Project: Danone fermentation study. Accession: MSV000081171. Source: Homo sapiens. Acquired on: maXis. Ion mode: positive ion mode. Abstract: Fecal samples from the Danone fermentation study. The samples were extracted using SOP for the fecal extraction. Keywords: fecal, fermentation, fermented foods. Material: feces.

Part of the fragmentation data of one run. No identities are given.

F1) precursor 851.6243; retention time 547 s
87.047 = 18; 108.086 = 22; 115.075 = 16; 117.092 = 61; 137.110 = 22; 175.133 = 100; 204.154 = 23; 233.174 = 45; 291.215 = 37; 320.237 = 17; 349.258 = 13; 407.299 = 15; 807.996 = 58; 851.637 = 12

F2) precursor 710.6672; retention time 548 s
117.088 = 10; 157.119 = 19; 166.131 = 11; 262.256 = 20; 280.266 = 29; 298.274 = 13; 337.113 = 10; 365.134 = 60; 366.138 = 18; 414.296 = 13; 692.656 = 32; 693.661 = 15; 707.502 = 10; 710.672 = 100

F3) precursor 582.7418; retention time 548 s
81.030 = 40; 87.046 = 44; 117.093 = 100; 175.132 = 81; 228.815 = 40; 233.177 = 45; 273.189 = 63; 282.283 = 46; 324.288 = 59; 389.246 = 51; 447.296 = 46; 467.313 = 43; 505.339 = 54; 579.714 = 39

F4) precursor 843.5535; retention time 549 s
81.031 = 4; 87.043 = 21; 99.080 = 4; 175.136 = 4; 820.560 = 7; 821.056 = 8; 839.922 = 9; 840.889 = 4; 841.085 = 23; 841.223 = 6; 841.573 = 37; 841.676 = 5; 841.906 = 5; 843.558 = 100

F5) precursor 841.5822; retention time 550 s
87.044 = 96; 203.128 = 26; 262.251 = 12; 337.104 = 31; 359.210 = 13; 820.537 = 28; 821.054 = 19; 821.547 = 13; 838.593 = 25; 839.111 = 20; 839.606 = 22; 839.913 = 12; 840.069 = 15; 841.584 = 100

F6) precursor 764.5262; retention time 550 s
101.070 = 9; 117.089 = 12; 175.136 = 9; 305.875 = 6; 389.261 = 7; 409.270 = 6; 464.282 = 8; 563.374 = 6; 737.505 = 11; 761.567 = 6; 762.497 = 9; 762.544 = 16; 762.869 = 28; 764.528 = 100

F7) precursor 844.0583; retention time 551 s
87.044 = 15; 117.092 = 5; 175.132 = 3; 287.186 = 3; 337.107 = 6; 807.994 = 4; 820.507 = 3; 820.552 = 6; 821.068 = 7; 841.080 = 39; 841.219 = 5; 841.580 = 24; 842.081 = 19; 844.060 = 100

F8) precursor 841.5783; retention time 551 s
87.044 = 68; 117.090 = 14; 200.123 = 10; 203.128 = 27; 258.166 = 12; 337.106 = 25; 798.053 = 11; 820.557 = 36; 821.058 = 45; 821.545 = 21; 822.060 = 12; 838.606 = 26; 839.099 = 19; 841.587 = 100

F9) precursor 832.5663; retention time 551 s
81.032 = 18; 87.044 = 100; 117.090 = 14; 175.134 = 10; 200.123 = 18; 203.130 = 42; 229.145 = 13; 233.175 = 9; 258.163 = 8; 287.682 = 15; 291.218 = 11; 316.203 = 10; 374.244 = 8; 830.062 = 11

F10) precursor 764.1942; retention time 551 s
87.044 = 10; 99.080 = 13; 101.073 = 6; 115.073 = 6; 184.071 = 7; 305.875 = 9; 337.098 = 6; 447.301 = 8; 467.315 = 7; 467.804 = 6; 554.379 = 6; 761.861 = 9; 762.525 = 11; 764.191 = 100

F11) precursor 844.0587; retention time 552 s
81.033 = 2; 87.044 = 14; 229.146 = 4; 337.108 = 5; 807.992 = 3; 820.554 = 7; 821.058 = 6; 821.549 = 3; 841.084 = 28; 841.232 = 2; 841.582 = 28; 842.081 = 15; 842.242 = 6; 844.060 = 100

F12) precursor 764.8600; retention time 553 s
87.043 = 10; 117.090 = 21; 157.120 = 15; 175.132 = 16; 203.135 = 10; 447.301 = 11; 525.352 = 11; 621.415 = 12; 737.502 = 11; 762.531 = 29; 762.873 = 25; 763.014 = 11; 763.210 = 33; 764.862 = 100

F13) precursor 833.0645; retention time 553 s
87.045 = 100; 117.092 = 17; 175.133 = 27; 200.122 = 42; 203.127 = 15; 229.142 = 29; 233.175 = 13; 244.165 = 12; 258.162 = 46; 287.172 = 11; 291.223 = 14; 337.103 = 24; 395.265 = 11; 829.078 = 12

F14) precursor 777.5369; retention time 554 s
87.044 = 9; 117.094 = 10; 206.152 = 9; 229.144 = 6; 323.901 = 7; 447.299 = 7; 643.440 = 5; 693.986 = 10; 774.587 = 5; 775.021 = 9; 775.076 = 17; 775.561 = 11; 775.638 = 6; 777.539 = 100

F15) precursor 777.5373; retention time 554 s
87.043 = 16; 117.091 = 13; 157.122 = 7; 175.138 = 7; 200.118 = 7; 206.143 = 5; 244.173 = 5; 264.182 = 9; 331.222 = 6; 693.996 = 11; 774.555 = 6; 775.063 = 12; 775.567 = 16; 777.540 = 100

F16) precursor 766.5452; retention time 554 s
117.092 = 10; 157.121 = 8; 175.134 = 8; 306.209 = 7; 429.285 = 7; 762.508 = 11; 763.022 = 22; 763.222 = 9; 763.518 = 25; 763.854 = 8; 764.191 = 78; 764.527 = 100; 764.862 = 65; 765.013 = 7

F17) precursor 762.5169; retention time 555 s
81.032 = 27; 87.046 = 15; 99.079 = 15; 101.093 = 14; 117.093 = 20; 157.122 = 38; 206.137 = 18; 233.180 = 15; 447.298 = 15; 679.471 = 18; 739.515 = 23; 760.052 = 15; 760.538 = 28; 762.510 = 100

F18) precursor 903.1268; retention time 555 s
81.030 = 4; 87.043 = 4; 117.092 = 5; 175.127 = 6; 732.642 = 7; 733.650 = 5; 899.599 = 6; 899.646 = 5; 900.089 = 4; 900.152 = 15; 900.645 = 14; 901.155 = 8; 901.605 = 14; 903.125 = 100

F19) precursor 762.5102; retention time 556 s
87.045 = 9; 99.080 = 24; 117.090 = 14; 157.123 = 17; 184.076 = 14; 206.139 = 12; 215.162 = 10; 233.176 = 10; 325.225 = 8; 583.398 = 8; 737.498 = 11; 760.042 = 22; 760.546 = 18; 762.513 = 100

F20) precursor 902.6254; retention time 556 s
87.044 = 2; 117.088 = 3; 175.131 = 3; 215.144 = 3; 233.172 = 2; 505.339 = 3; 732.653 = 5; 733.660 = 5; 737.495 = 3; 815.521 = 2; 899.633 = 2; 900.151 = 20; 900.650 = 17; 902.627 = 100

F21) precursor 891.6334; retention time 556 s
81.031 = 25; 99.078 = 20; 101.098 = 50; 117.090 = 100; 175.132 = 56; 190.913 = 18; 215.147 = 50; 233.173 = 68; 244.167 = 21; 273.192 = 27; 302.212 = 29; 337.107 = 19; 389.268 = 18; 853.587 = 20

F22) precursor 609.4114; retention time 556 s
87.044 = 13; 117.090 = 24; 186.123 = 24; 215.150 = 12; 261.042 = 10; 273.695 = 12; 305.882 = 11; 325.226 = 13; 356.764 = 11; 383.982 = 11; 409.267 = 18; 467.808 = 10; 607.537 = 14; 609.409 = 100

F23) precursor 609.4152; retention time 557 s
81.030 = 5; 117.091 = 14; 157.108 = 4; 185.119 = 5; 186.122 = 8; 223.147 = 5; 244.153 = 6; 267.179 = 4; 271.158 = 4; 331.238 = 5; 389.251 = 4; 423.374 = 4; 505.347 = 4; 609.414 = 100

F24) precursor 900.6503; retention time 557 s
115.076 = 10; 117.093 = 12; 175.136 = 10; 233.175 = 23; 273.196 = 13; 292.235 = 11; 313.201 = 12; 680.468 = 12; 732.643 = 12; 853.494 = 10; 896.711 = 13; 897.624 = 12; 899.119 = 11; 900.646 = 100

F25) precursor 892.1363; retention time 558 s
81.032 = 33; 117.090 = 100; 175.132 = 72; 186.126 = 39; 215.146 = 46; 233.176 = 63; 244.167 = 37; 273.189 = 37; 291.217 = 23; 302.206 = 36; 331.226 = 28; 349.259 = 33; 505.338 = 24; 621.428 = 28

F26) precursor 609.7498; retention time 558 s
81.032 = 11; 117.092 = 5; 175.132 = 7; 191.142 = 4; 205.870 = 4; 215.140 = 6; 228.829 = 4; 233.177 = 6; 273.190 = 4; 438.297 = 5; 563.368 = 5; 565.411 = 5; 607.752 = 5; 609.750 = 100

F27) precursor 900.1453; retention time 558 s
87.046 = 16; 118.097 = 20; 176.137 = 16; 255.159 = 18; 447.288 = 27; 563.377 = 24; 733.649 = 18; 737.538 = 16; 891.640 = 18; 892.155 = 18; 895.703 = 26; 896.699 = 23; 897.685 = 26; 900.151 = 100

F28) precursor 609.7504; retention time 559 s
81.029 = 6; 115.084 = 4; 117.091 = 4; 175.132 = 8; 305.872 = 6; 365.145 = 5; 389.261 = 4; 409.273 = 6; 425.307 = 4; 506.326 = 4; 588.393 = 6; 607.768 = 4; 608.118 = 5; 609.752 = 100

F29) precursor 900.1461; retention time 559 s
117.089 = 28; 244.170 = 12; 313.197 = 16; 389.258 = 11; 410.928 = 12; 563.373 = 19; 737.494 = 14; 796.561 = 11; 814.538 = 15; 891.627 = 15; 896.717 = 15; 897.651 = 17; 898.163 = 20; 900.153 = 100

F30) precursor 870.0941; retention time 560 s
87.044 = 35; 115.078 = 15; 117.094 = 24; 145.085 = 14; 280.269 = 18; 309.278 = 100; 310.284 = 12; 692.668 = 36; 710.663 = 48; 849.574 = 38; 850.082 = 20; 850.559 = 14; 850.602 = 13; 870.100 = 59

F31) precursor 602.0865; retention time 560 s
99.079 = 41; 117.088 = 100; 157.114 = 67; 186.124 = 54; 190.897 = 43; 247.829 = 60; 273.195 = 54; 302.210 = 45; 389.257 = 52; 407.893 = 39; 409.269 = 64; 438.282 = 60; 496.837 = 44; 563.403 = 70

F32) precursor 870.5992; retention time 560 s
87.044 = 53; 117.093 = 12; 145.084 = 17; 305.873 = 13; 309.280 = 73; 337.105 = 13; 692.658 = 24; 710.666 = 54; 711.675 = 29; 849.567 = 25; 850.077 = 18; 850.584 = 18; 867.625 = 22; 870.593 = 100

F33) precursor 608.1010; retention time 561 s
99.080 = 28; 117.090 = 100; 186.120 = 34; 215.122 = 32; 228.812 = 37; 233.188 = 36; 298.878 = 25; 371.248 = 29; 438.294 = 26; 447.299 = 25; 505.341 = 31; 563.376 = 32; 605.382 = 26; 605.476 = 30

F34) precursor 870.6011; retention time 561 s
87.043 = 45; 117.094 = 23; 207.125 = 28; 309.280 = 67; 310.283 = 26; 446.282 = 18; 612.414 = 19; 692.663 = 26; 710.676 = 16; 826.572 = 16; 849.567 = 29; 850.069 = 29; 867.600 = 17; 870.601 = 100

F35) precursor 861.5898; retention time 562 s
87.044 = 100; 101.099 = 13; 115.074 = 11; 117.093 = 17; 119.092 = 8; 145.088 = 17; 175.133 = 15; 203.130 = 20; 229.145 = 29; 233.176 = 13; 258.166 = 10; 287.184 = 14; 316.203 = 10; 475.298 = 9

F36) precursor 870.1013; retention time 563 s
87.044 = 83; 117.089 = 24; 203.136 = 24; 207.124 = 29; 229.141 = 32; 233.178 = 34; 309.282 = 79; 710.665 = 39; 849.570 = 28; 850.077 = 52; 850.590 = 27; 867.619 = 34; 868.117 = 27; 870.095 = 100

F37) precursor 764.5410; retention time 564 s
101.066 = 28; 157.125 = 49; 175.134 = 63; 234.183 = 28; 389.263 = 26; 438.783 = 31; 467.311 = 32; 621.413 = 37; 641.930 = 26; 679.489 = 26; 762.528 = 100; 762.803 = 25; 762.875 = 97; 763.015 = 29

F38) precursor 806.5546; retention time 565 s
157.122 = 9; 166.130 = 5; 175.136 = 9; 204.153 = 5; 293.201 = 5; 350.271 = 6; 754.526 = 6; 759.517 = 6; 761.549 = 6; 785.535 = 9; 804.080 = 20; 804.578 = 20; 804.684 = 6; 806.554 = 100

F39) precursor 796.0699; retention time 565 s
81.033 = 17; 99.076 = 15; 101.097 = 19; 157.119 = 44; 175.136 = 15; 190.903 = 27; 206.140 = 29; 293.704 = 18; 747.479 = 18; 792.040 = 100; 792.533 = 97; 793.040 = 34; 793.489 = 94; 794.484 = 53

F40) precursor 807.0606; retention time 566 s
87.042 = 11; 157.122 = 8; 203.129 = 8; 204.170 = 8; 313.197 = 7; 513.350 = 6; 803.231 = 9; 803.576 = 8; 804.070 = 20; 804.575 = 24; 804.683 = 7; 805.090 = 14; 805.541 = 21; 807.060 = 100

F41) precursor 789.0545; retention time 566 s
99.080 = 24; 175.131 = 27; 190.902 = 25; 584.920 = 23; 747.491 = 36; 768.532 = 39; 771.022 = 25; 785.517 = 63; 785.586 = 26; 786.016 = 79; 786.455 = 26; 786.532 = 64; 787.035 = 45; 789.063 = 100

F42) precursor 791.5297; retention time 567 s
87.048 = 8; 99.079 = 7; 157.102 = 6; 157.124 = 16; 190.904 = 8; 206.119 = 7; 208.911 = 6; 389.279 = 6; 768.528 = 17; 769.044 = 7; 788.539 = 8; 789.053 = 27; 789.561 = 20; 791.537 = 100

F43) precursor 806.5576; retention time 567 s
137.106 = 6; 157.125 = 4; 200.119 = 7; 264.100 = 4; 264.186 = 7; 271.210 = 4; 273.196 = 5; 337.101 = 8; 487.344 = 4; 803.690 = 5; 804.075 = 14; 804.134 = 4; 804.590 = 14; 806.560 = 100

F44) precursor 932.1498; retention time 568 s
117.089 = 7; 195.147 = 5; 198.123 = 6; 244.167 = 6; 389.260 = 5; 795.547 = 6; 880.277 = 6; 924.460 = 7; 928.642 = 9; 929.160 = 22; 929.670 = 27; 930.162 = 19; 930.636 = 31; 932.151 = 100

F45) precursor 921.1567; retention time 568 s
117.090 = 30; 175.131 = 16; 215.143 = 12; 233.176 = 14; 247.933 = 18; 321.926 = 30; 339.935 = 13; 453.948 = 13; 543.958 = 10; 565.963 = 29; 677.977 = 62; 678.983 = 15; 789.989 = 100; 790.988 = 9

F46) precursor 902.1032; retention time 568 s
87.044 = 13; 117.092 = 4; 203.126 = 4; 261.171 = 3; 337.101 = 4; 878.590 = 7; 879.099 = 8; 879.596 = 6; 898.289 = 3; 899.117 = 25; 899.275 = 4; 899.619 = 34; 900.127 = 19; 902.101 = 100

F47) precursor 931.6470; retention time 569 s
117.090 = 3; 139.117 = 2; 215.143 = 2; 233.184 = 3; 503.321 = 2; 505.331 = 3; 854.583 = 3; 880.280 = 3; 880.620 = 3; 927.112 = 3; 928.156 = 4; 929.163 = 10; 929.673 = 20; 931.644 = 100

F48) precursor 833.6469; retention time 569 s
87.046 = 6; 115.076 = 3; 200.120 = 4; 208.131 = 3; 302.215 = 3; 302.233 = 4; 309.281 = 3; 337.096 = 4; 356.139 = 2; 405.133 = 2; 448.327 = 2; 774.192 = 2; 831.683 = 5; 833.648 = 100

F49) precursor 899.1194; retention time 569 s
87.044 = 44; 99.078 = 11; 101.095 = 17; 815.044 = 11; 849.585 = 13; 878.586 = 31; 879.088 = 38; 879.595 = 20; 894.718 = 14; 895.706 = 24; 896.650 = 13; 896.688 = 18; 897.150 = 19; 899.120 = 100

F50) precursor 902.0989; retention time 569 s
81.031 = 3; 87.043 = 9; 175.139 = 2; 203.127 = 2; 417.251 = 3; 849.600 = 2; 878.601 = 9; 879.083 = 5; 879.594 = 4; 880.102 = 5; 899.120 = 26; 899.620 = 26; 900.127 = 15; 902.099 = 100

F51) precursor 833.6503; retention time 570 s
81.031 = 2; 87.044 = 2; 117.088 = 5; 175.129 = 2; 244.161 = 2; 273.699 = 2; 311.285 = 2; 377.221 = 2; 551.395 = 2; 778.599 = 2; 812.600 = 2; 829.541 = 2; 830.690 = 2; 833.647 = 100

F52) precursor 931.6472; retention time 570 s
99.080 = 2; 115.077 = 2; 117.091 = 5; 186.124 = 3; 233.170 = 4; 331.211 = 2; 337.101 = 2; 564.386 = 2; 853.604 = 2; 928.170 = 4; 928.650 = 2; 929.166 = 8; 929.670 = 16; 931.647 = 100

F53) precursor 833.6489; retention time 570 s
87.046 = 1; 117.090 = 1; 135.119 = 1; 186.122 = 1; 204.146 = 1; 287.183 = 1; 309.279 = 3; 374.742 = 2; 427.066 = 1; 467.813 = 1; 552.391 = 2; 621.444 = 1; 831.700 = 2; 833.649 = 100

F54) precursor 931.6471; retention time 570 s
117.092 = 3; 175.134 = 4; 176.138 = 3; 337.101 = 2; 563.373 = 4; 621.410 = 4; 738.510 = 2; 795.547 = 3; 880.620 = 2; 928.641 = 3; 929.170 = 15; 929.676 = 14; 930.113 = 2; 931.648 = 100

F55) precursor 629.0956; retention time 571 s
81.030 = 3; 87.044 = 4; 117.091 = 9; 175.132 = 4; 186.121 = 5; 190.905 = 6; 228.822 = 4; 233.173 = 3; 244.165 = 3; 267.148 = 3; 273.183 = 4; 305.869 = 3; 371.246 = 3; 629.095 = 100

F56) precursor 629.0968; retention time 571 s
81.032 = 3; 117.090 = 7; 157.105 = 4; 175.134 = 5; 186.125 = 8; 215.143 = 4; 247.836 = 3; 267.180 = 5; 273.193 = 3; 305.869 = 4; 389.255 = 3; 525.342 = 4; 621.420 = 4; 629.096 = 100

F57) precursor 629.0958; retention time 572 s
99.079 = 3; 117.091 = 6; 186.126 = 5; 215.148 = 3; 228.818 = 3; 244.169 = 3; 247.827 = 4; 302.205 = 3; 371.242 = 6; 447.298 = 3; 563.375 = 3; 621.430 = 3; 627.440 = 3; 629.096 = 100

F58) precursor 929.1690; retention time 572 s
117.091 = 19; 175.132 = 16; 233.176 = 9; 333.208 = 11; 337.107 = 12; 563.378 = 10; 679.450 = 13; 737.503 = 17; 795.559 = 22; 853.597 = 9; 911.626 = 9; 912.651 = 10; 927.186 = 23; 929.169 = 100

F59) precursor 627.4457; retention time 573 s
81.032 = 67; 115.076 = 55; 117.092 = 100; 175.134 = 68; 186.127 = 63; 215.146 = 96; 233.173 = 55; 248.833 = 54; 313.209 = 57; 371.239 = 74; 447.287 = 70; 448.292 = 67; 505.345 = 60; 621.426 = 86

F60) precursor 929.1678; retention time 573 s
99.080 = 18; 117.092 = 31; 157.106 = 23; 175.133 = 33; 313.201 = 18; 331.210 = 20; 389.254 = 22; 505.332 = 21; 563.376 = 40; 621.406 = 16; 679.460 = 32; 737.498 = 43; 926.691 = 17; 929.171 = 100

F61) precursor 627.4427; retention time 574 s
99.084 = 65; 117.092 = 90; 157.105 = 98; 215.145 = 64; 244.168 = 88; 267.177 = 100; 273.191 = 76; 305.871 = 74; 325.222 = 60; 389.250 = 74; 513.255 = 73; 569.314 = 60; 621.432 = 60; 625.403 = 68

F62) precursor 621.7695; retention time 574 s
117.090 = 24; 175.135 = 23; 186.127 = 28; 215.145 = 16; 244.172 = 20; 351.222 = 18; 389.252 = 16; 438.293 = 29; 467.304 = 15; 496.337 = 31; 505.340 = 19; 563.374 = 17; 573.363 = 15; 619.366 = 100

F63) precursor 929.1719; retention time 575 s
117.091 = 22; 175.128 = 21; 186.126 = 10; 447.292 = 10; 505.331 = 10; 506.337 = 11; 621.413 = 16; 622.421 = 11; 679.459 = 23; 737.498 = 16; 795.549 = 13; 853.585 = 12; 911.624 = 9; 929.162 = 100

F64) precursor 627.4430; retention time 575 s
81.032 = 72; 99.080 = 78; 157.102 = 49; 175.131 = 60; 186.125 = 56; 215.147 = 86; 267.173 = 42; 273.189 = 66; 286.865 = 45; 389.249 = 91; 467.309 = 48; 505.329 = 62; 621.424 = 100; 625.405 = 45

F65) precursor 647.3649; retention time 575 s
96.091 = 4; 137.099 = 5; 233.170 = 4; 237.950 = 3; 322.719 = 3; 337.104 = 100; 338.103 = 5; 339.112 = 4; 351.125 = 3; 431.955 = 3; 582.752 = 3; 644.605 = 4; 645.447 = 5; 647.362 = 58

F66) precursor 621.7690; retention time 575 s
81.031 = 23; 117.093 = 34; 157.124 = 21; 186.124 = 32; 244.163 = 26; 247.831 = 30; 248.163 = 20; 302.204 = 28; 331.213 = 19; 380.251 = 21; 438.291 = 26; 447.295 = 26; 619.369 = 100; 619.434 = 21

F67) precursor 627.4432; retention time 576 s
87.044 = 45; 115.073 = 39; 215.149 = 53; 233.175 = 37; 267.175 = 100; 291.216 = 36; 331.216 = 52; 496.335 = 45; 505.342 = 43; 513.267 = 48; 545.367 = 40; 583.385 = 49; 621.427 = 38; 625.387 = 43

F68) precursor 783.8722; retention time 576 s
87.041 = 14; 99.079 = 18; 101.095 = 12; 445.226 = 18; 447.296 = 28; 563.389 = 17; 704.486 = 12; 779.881 = 11; 781.210 = 28; 781.534 = 34; 781.814 = 13; 781.882 = 34; 782.218 = 45; 783.881 = 100

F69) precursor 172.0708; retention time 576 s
116.108 = 3; 130.061 = 100; 131.058 = 5; 172.071 = 50

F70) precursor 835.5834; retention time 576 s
117.092 = 9; 157.124 = 15; 215.148 = 7; 244.169 = 6; 264.181 = 8; 337.103 = 6; 783.184 = 7; 783.528 = 10; 783.869 = 9; 784.191 = 9; 832.581 = 6; 833.098 = 20; 833.646 = 100; 835.575 = 62

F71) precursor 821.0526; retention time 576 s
99.082 = 13; 157.122 = 14; 175.129 = 9; 337.105 = 9; 371.241 = 5; 764.526 = 13; 764.867 = 6; 765.529 = 6; 797.561 = 6; 798.579 = 7; 818.083 = 43; 818.575 = 28; 819.074 = 24; 821.054 = 100

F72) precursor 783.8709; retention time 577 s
87.042 = 13; 101.095 = 7; 157.124 = 9; 200.118 = 11; 203.130 = 11; 316.213 = 7; 365.138 = 8; 640.437 = 6; 779.861 = 7; 781.203 = 24; 781.541 = 33; 781.877 = 16; 782.215 = 18; 783.864 = 100

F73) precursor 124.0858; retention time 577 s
82.064 = 3; 83.060 = 3; 101.946 = 2; 115.963 = 2; 116.977 = 3; 117.929 = 5; 124.087 = 100

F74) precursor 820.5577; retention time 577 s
87.045 = 6; 99.080 = 7; 115.076 = 6; 117.090 = 5; 157.123 = 8; 175.133 = 6; 429.284 = 7; 764.197 = 10; 797.548 = 12; 798.052 = 7; 816.066 = 7; 818.089 = 11; 818.572 = 31; 820.558 = 100

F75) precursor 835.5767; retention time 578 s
115.074 = 7; 117.093 = 8; 157.122 = 11; 175.134 = 7; 190.903 = 8; 233.177 = 9; 273.191 = 7; 337.109 = 7; 783.540 = 11; 783.870 = 6; 814.557 = 8; 833.103 = 34; 833.645 = 100; 835.572 = 67

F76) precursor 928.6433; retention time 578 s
87.044 = 42; 99.085 = 18; 117.090 = 22; 337.108 = 13; 505.346 = 14; 737.507 = 14; 845.578 = 14; 907.624 = 28; 908.106 = 34; 909.136 = 13; 925.048 = 13; 925.646 = 16; 925.721 = 16; 928.646 = 100

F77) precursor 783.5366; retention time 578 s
87.042 = 20; 175.131 = 8; 267.175 = 13; 302.220 = 9; 305.873 = 10; 337.103 = 8; 447.307 = 8; 776.860 = 9; 779.504 = 10; 780.561 = 10; 781.200 = 13; 781.534 = 38; 781.888 = 27; 783.538 = 100

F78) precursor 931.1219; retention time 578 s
81.030 = 3; 87.045 = 7; 99.077 = 3; 117.093 = 7; 203.127 = 3; 795.555 = 3; 879.591 = 3; 907.606 = 5; 908.127 = 6; 908.611 = 3; 928.144 = 31; 928.642 = 30; 929.159 = 31; 931.125 = 100

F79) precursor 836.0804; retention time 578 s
200.123 = 15; 233.180 = 11; 244.171 = 10; 337.107 = 17; 664.522 = 15; 783.530 = 15; 783.867 = 15; 784.199 = 14; 833.094 = 20; 833.602 = 28; 833.653 = 76; 834.130 = 14; 834.558 = 14; 836.079 = 100

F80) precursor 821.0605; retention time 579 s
81.029 = 7; 115.076 = 6; 157.122 = 21; 264.191 = 7; 293.204 = 7; 733.511 = 6; 764.198 = 11; 764.855 = 6; 798.053 = 16; 817.709 = 7; 818.083 = 24; 818.574 = 18; 819.101 = 9; 821.057 = 100

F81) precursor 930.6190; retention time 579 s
87.044 = 10; 261.174 = 2; 737.510 = 2; 795.543 = 2; 880.610 = 3; 907.613 = 6; 908.113 = 7; 908.619 = 4; 909.112 = 2; 920.655 = 2; 926.663 = 4; 928.145 = 21; 928.644 = 33; 930.617 = 100

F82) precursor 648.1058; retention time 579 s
117.090 = 4; 156.999 = 3; 163.084 = 3; 175.133 = 4; 263.258 = 3; 282.193 = 3; 337.025 = 4; 337.105 = 100; 338.110 = 15; 519.368 = 4; 630.638 = 4; 632.648 = 3; 646.435 = 8; 648.107 = 55

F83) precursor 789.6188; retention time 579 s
99.081 = 4; 124.085 = 6; 747.491 = 7; 748.500 = 4; 784.227 = 5; 785.521 = 20; 786.021 = 32; 786.210 = 6; 786.524 = 27; 787.041 = 15; 787.567 = 6; 787.601 = 7; 788.035 = 5; 789.627 = 100

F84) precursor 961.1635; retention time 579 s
115.079 = 6; 117.091 = 11; 157.123 = 6; 337.106 = 10; 957.185 = 10; 957.313 = 9; 957.673 = 11; 957.867 = 6; 957.948 = 6; 958.191 = 15; 958.694 = 21; 959.163 = 17; 959.660 = 43; 961.172 = 100

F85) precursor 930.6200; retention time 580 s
87.044 = 9; 117.089 = 2; 621.417 = 2; 823.539 = 2; 884.615 = 2; 907.617 = 8; 908.116 = 7; 908.630 = 5; 926.154 = 2; 927.184 = 2; 927.681 = 3; 928.144 = 30; 928.646 = 32; 930.621 = 100

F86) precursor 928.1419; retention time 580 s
87.044 = 47; 117.095 = 16; 145.085 = 11; 313.202 = 12; 337.110 = 11; 475.303 = 11; 563.385 = 11; 907.624 = 42; 908.115 = 35; 908.617 = 22; 909.129 = 32; 924.026 = 25; 926.177 = 12; 928.145 = 100

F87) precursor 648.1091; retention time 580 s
117.090 = 11; 186.121 = 5; 233.176 = 4; 249.041 = 3; 337.105 = 100; 338.110 = 16; 339.107 = 3; 389.242 = 3; 545.370 = 5; 632.625 = 4; 645.396 = 3; 645.531 = 4; 646.434 = 5; 648.108 = 58

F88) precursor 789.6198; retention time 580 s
87.041 = 3; 175.127 = 3; 337.106 = 5; 626.937 = 2; 720.649 = 3; 747.472 = 3; 785.502 = 6; 786.008 = 10; 786.534 = 10; 787.026 = 13; 787.547 = 8; 787.661 = 4; 787.910 = 2; 789.622 = 100

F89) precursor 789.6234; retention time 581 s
87.044 = 3; 187.036 = 3; 190.903 = 2; 784.889 = 2; 785.520 = 5; 785.961 = 3; 786.016 = 11; 786.537 = 13; 786.605 = 3; 787.044 = 6; 787.545 = 4; 787.603 = 2; 788.049 = 2; 789.621 = 100

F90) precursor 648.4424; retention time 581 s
81.030 = 7; 115.075 = 5; 175.137 = 4; 186.123 = 6; 247.834 = 6; 337.106 = 86; 338.109 = 20; 447.282 = 4; 505.332 = 4; 632.641 = 4; 646.434 = 7; 646.782 = 3; 646.932 = 4; 648.445 = 100

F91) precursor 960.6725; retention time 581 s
87.043 = 2; 175.134 = 3; 233.163 = 2; 337.108 = 2; 349.262 = 2; 842.570 = 2; 853.612 = 3; 951.197 = 2; 957.192 = 2; 957.680 = 6; 958.197 = 11; 958.695 = 12; 959.132 = 2; 960.668 = 100
